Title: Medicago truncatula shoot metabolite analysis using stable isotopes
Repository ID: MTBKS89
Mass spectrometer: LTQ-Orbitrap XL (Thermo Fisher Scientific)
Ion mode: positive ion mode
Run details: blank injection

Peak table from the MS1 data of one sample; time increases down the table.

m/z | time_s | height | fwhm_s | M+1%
906.260 | 1650 | 8.0e3 | 97 | -
167.107 | 1655 | 9.5e3 | 268 | -
109.101 | 1655 | 8.6e3 | 143 | -
428.382 | 1655 | 8.1e3 | 143 | -
112.029 | 1657 | 3.0e4 | 485 | -
287.149 | 1657 | 1.2e4 | 35 | -
390.212 | 1657 | 8.2e3 | 67 | -
195.083 | 1659 | 8.3e3 | 35 | -
198.149 | 1662 | 3.0e4 | 10 | -
102.532 | 1662 | 1.1e4 | 182 | -
577.170 | 1662 | 9.3e3 | 10 | -
174.128 | 1664 | 2.9e4 | 1586 | -
200.264 | 1664 | 1.3e4 | 36 | -
253.143 | 1664 | 1.1e4 | 57 | -
127.075 | 1664 | 9.0e3 | 55 | -
259.152 | 1664 | 8.9e3 | 194 | -
375.256 | 1664 | 8.7e3 | 24 | -
239.164 | 1664 | 7.7e3 | 81 | -
262.165 | 1667 | 3.1e4 | 31 | -
227.128 | 1667 | 2.6e4 | 57 | -
304.175 | 1667 | 2.4e4 | 125 | -
267.120 | 1667 | 1.5e4 | 34 | -
237.149 | 1667 | 1.4e4 | 22 | -
171.102 | 1667 | 1.4e4 | 130 | -
577.080 | 1667 | 9.9e3 | 24 | -
304.212 | 1669 | 1.1e4 | 85 | -
374.217 | 1669 | 8.8e3 | 176 | -
231.159 | 1669 | 8.5e3 | 58 | -
129.979 | 1671 | 9.8e3 | 120 | -
454.247 | 1671 | 9.3e3 | 147 | -
390.249 | 1671 | 8.1e3 | 57 | -
410.239 | 1674 | 1.2e4 | 252 | -
122.096 | 1674 | 1.0e4 | 257 | -
329.193 | 1674 | 9.9e3 | 22 | -
314.269 | 1674 | 9.9e3 | 160 | -
232.980 | 1676 | 3.2e4 | 38 | -
334.186 | 1679 | 1.5e4 | 41 | -
272.186 | 1679 | 1.1e4 | 48 | -
129.127 | 1679 | 1.1e4 | 66 | -
244.154 | 1681 | 1.4e4 | 53 | -
